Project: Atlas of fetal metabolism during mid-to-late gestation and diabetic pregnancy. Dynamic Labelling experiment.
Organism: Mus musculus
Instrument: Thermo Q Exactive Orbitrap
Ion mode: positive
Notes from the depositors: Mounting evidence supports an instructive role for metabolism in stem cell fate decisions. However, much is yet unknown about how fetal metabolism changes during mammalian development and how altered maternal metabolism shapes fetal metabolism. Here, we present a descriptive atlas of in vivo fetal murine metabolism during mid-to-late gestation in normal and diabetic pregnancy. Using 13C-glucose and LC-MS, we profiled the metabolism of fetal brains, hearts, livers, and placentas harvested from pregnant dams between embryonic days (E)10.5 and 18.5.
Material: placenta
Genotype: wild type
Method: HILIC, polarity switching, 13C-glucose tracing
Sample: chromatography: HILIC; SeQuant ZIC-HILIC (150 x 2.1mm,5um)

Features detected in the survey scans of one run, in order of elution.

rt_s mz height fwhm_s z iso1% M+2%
368 160.148 2.4e5 21 - - -
372 160.140 2.3e6 26 - - -
372 160.126 1.9e6 20 - - -
372 108.011 1.0e6 11 - - -
372 162.123 6.2e5 30 - - -
372 333.085 2.3e5 8 - - -
374 160.133 3.5e8 26 1 9 -
374 102.055 1.9e6 14 - - -
374 161.130 1.2e6 26 - - -
374 74.060 8.3e5 17 - - -
374 101.060 5.9e5 26 - - -
374 162.125 5.1e5 30 - - -
374 290.133 2.5e5 18 - - -
377 126.022 8.5e7 14 1 2 3
377 251.036 7.0e6 14 1 4 10
377 108.011 4.2e6 11 - - -
377 501.064 3.0e6 8 - - -
377 160.126 2.4e6 26 - - -
377 626.078 1.9e6 8 - - -
377 376.049 1.6e6 11 - - -
377 160.142 1.0e6 29 - - -
377 523.046 7.7e5 14 - - -
377 398.031 7.1e5 14 - - -
377 876.106 5.9e5 8 - - -
377 127.021 5.6e5 11 - - -
377 160.144 5.1e5 26 - - -
377 751.092 4.0e5 8 - - -
377 160.111 3.0e5 23 - - -
377 143.048 2.9e5 8 - - -
377 648.059 1.5e5 11 - - -
380 146.117 1.3e7 26 1 7 -
380 148.003 2.3e6 20 - - -
380 160.138 2.0e6 23 - - -
380 773.074 6.6e5 14 1 22 23
380 273.017 4.9e5 14 - - -
380 503.059 4.2e5 11 - - -
380 127.019 3.7e5 14 - - -
380 167.048 3.4e5 17 - - -
380 378.045 2.1e5 11 - - -
383 144.102 1.4e6 12 - - -
383 198.123 3.3e5 9 - - -
383 191.102 2.2e5 9 - - -
386 118.086 1.8e7 12 1 5 -
386 204.122 1.3e6 12 - - -
386 169.985 4.7e5 30 - - -
386 239.138 9.7e4 35 - - -
386 420.013 9.4e4 12 - - -
389 156.076 1.2e7 16 1 7 -
389 110.071 3.5e6 16 1 5 -
389 276.154 4.3e5 16 1 12 -
389 100.076 3.9e5 16 - - -
389 178.058 2.0e5 20 - - -
389 170.057 1.7e5 13 - - -
389 192.050 1.2e5 16 - - -
389 157.073 1.2e5 13 - - -
389 87.044 1.1e5 16 - - -
392 205.068 3.1e5 16 - - -
392 104.071 2.1e5 22 - - -
392 221.002 1.5e5 10 - - -
392 229.117 1.2e5 16 - - -
392 178.107 1.1e5 19 - - -
396 348.069 3.8e6 16 1 10 2
396 234.076 8.3e5 35 1 8 -
396 203.052 3.6e5 13 - - -
396 559.156 3.3e5 13 1 22 -
396 406.130 1.9e5 20 1 15 -
396 219.047 1.6e5 10 - - -
396 233.062 9.4e4 13 - - -
399 176.128 2.5e6 20 1 9 -
399 155.042 4.0e5 16 - - -
399 84.045 3.8e5 10 - - -
399 263.073 3.6e5 23 1 11 -
399 370.051 3.3e5 16 - - -
399 136.061 2.1e5 16 - - -
399 276.190 1.6e5 23 1 15 -
399 250.050 1.3e5 39 - - -
399 88.076 9.1e4 72 - - -
402 133.060 7.2e5 13 1 3 -
402 249.053 2.4e5 13 - - -
405 130.050 2.2e7 22 1 6 1
405 147.076 2.2e7 16 1 0 1
405 132.065 4.4e6 19 1 6 1
405 664.114 2.7e6 16 1 24 5
405 123.055 1.5e6 19 1 6 -
405 169.058 1.5e6 19 1 6 -
405 90.055 1.3e6 9 - - -
405 148.079 1.2e6 16 1 1 -
405 101.071 7.2e5 16 1 4 -
405 332.560 4.2e5 16 2 26 -
405 151.047 4.1e5 19 1 5 -
405 152.031 2.7e5 22 - - -
405 686.095 2.4e5 16 1 21 -
405 86.060 2.2e5 22 - - -
405 129.066 2.0e5 22 1 10 -
405 171.076 2.0e5 26 - - -
405 148.073 1.6e5 19 - - -
405 191.040 1.5e5 19 - - -
405 338.181 1.3e5 19 1 12 -
405 542.066 1.3e5 16 1 16 -
405 73.790 1.2e5 12 - - -
408 212.094 8.0e6 42 1 7 4
408 290.086 1.8e6 13 1 11 -
408 326.107 1.4e6 13 1 12 -
408 348.088 9.0e5 13 1 13 -
408 308.097 8.5e5 13 1 11 -
408 288.074 5.9e5 13 - - -
408 370.070 1.0e5 13 - - -
408 270.063 1.0e5 13 - - -
412 110.027 9.2e5 22 - - -
412 92.017 1.1e5 22 - - -
412 188.102 9.8e4 22 - - -
415 308.089 2.1e5 19 - - -
415 114.066 1.2e5 13 - - -
418 148.060 1.3e7 10 1 6 1
418 280.091 5.1e6 24 1 7 1
418 84.045 1.5e6 19 1 4 -
418 102.055 1.5e6 16 1 5 -
418 362.082 4.5e5 24 1 10 -
418 296.065 4.3e5 19 1 8 -
418 284.105 4.2e5 24 1 7 -
418 192.024 2.9e5 16 - - -
418 221.018 1.3e5 24 - - -
418 170.042 1.3e5 13 - - -
418 283.109 1.1e5 24 - - -
418 446.158 9.3e4 21 - - -
418 361.086 9.3e4 24 - - -
421 258.109 8.2e7 24 1 9 1
421 104.107 2.3e6 24 1 5 -
421 132.070 1.0e6 18 - - -
421 132.068 3.5e5 21 - - -
421 124.999 2.1e5 28 - - -
421 336.086 1.6e5 24 - - -
421 262.102 1.6e5 21 - - -
421 98.983 9.0e4 21 - - -
424 118.086 2.2e6 18 - - -
424 258.123 4.5e5 21 - - -
424 537.193 3.0e5 18 - - -
424 258.091 2.3e5 21 - - -
424 132.060 1.6e5 24 - - -
427 90.055 3.7e6 24 1 4 -
427 132.071 1.4e6 9 - - -
427 515.211 6.5e5 18 1 23 -
427 389.178 5.5e5 15 1 15 -
427 132.085 3.1e5 24 - - -
427 259.107 2.8e5 24 - - -
427 115.050 1.9e5 21 - - -
427 509.178 1.0e5 15 - - -
430 132.076 2.1e8 21 1 5 -
430 133.073 2.5e6 21 1 4 -
430 114.066 1.6e6 21 1 3 -
430 361.164 4.5e5 15 1 11 -
430 487.197 4.5e5 18 1 16 -
430 263.145 2.4e5 15 - - -
433 230.095 7.5e6 21 1 9 4
433 132.071 1.4e6 21 - - -
433 132.072 1.4e6 15 - - -
433 186.105 1.1e6 18 1 8 -
433 290.086 5.4e5 15 - - -
433 441.173 3.8e5 9 - - -
433 88.040 3.5e5 9 - - -
433 343.163 3.0e5 24 - - -
433 308.097 2.3e5 15 - - -
433 348.089 2.1e5 15 - - -
433 459.182 1.7e5 15 - - -
433 481.164 1.4e5 15 - - -
436 134.044 2.3e6 12 1 5 5
436 252.077 7.6e5 18 1 9 -
436 249.053 4.9e5 15 1 9 -
436 162.076 3.6e5 15 - - -
436 116.034 3.3e5 15 - - -
436 129.066 2.9e5 18 - - -
436 106.050 2.2e5 27 - - -
436 144.065 2.1e5 15 - - -
436 74.024 1.3e5 9 - - -
436 127.032 1.2e5 18 - - -
436 203.048 1.0e5 12 - - -
439 190.118 5.5e5 18 1 8 -
439 413.160 4.7e5 15 - - -
439 268.050 2.4e5 15 - - -
439 176.055 2.1e5 12 - - -
439 158.044 1.5e5 9 - - -
439 217.129 1.3e5 18 - - -
439 198.036 1.1e5 9 - - -
439 361.073 1.0e5 9 - - -
442 148.060 7.6e6 16 1 6 1
442 185.076 2.7e6 31 1 14 -
442 206.055 2.1e6 34 - - -
442 102.055 8.0e5 16 1 4 -
442 262.050 5.2e5 34 - - -
442 184.064 3.5e5 31 - - -
442 184.065 3.4e5 31 - - -
442 125.000 2.1e5 46 - - -
442 170.042 1.7e5 16 - - -
442 189.123 1.1e5 15 - - -
442 146.981 1.1e5 31 - - -
442 184.059 9.4e4 16 - - -
445 216.062 8.4e5 30 1 5 -
445 275.051 5.5e5 12 1 7 -
445 238.044 3.2e5 18 - - -
445 222.028 2.3e5 28 - - -
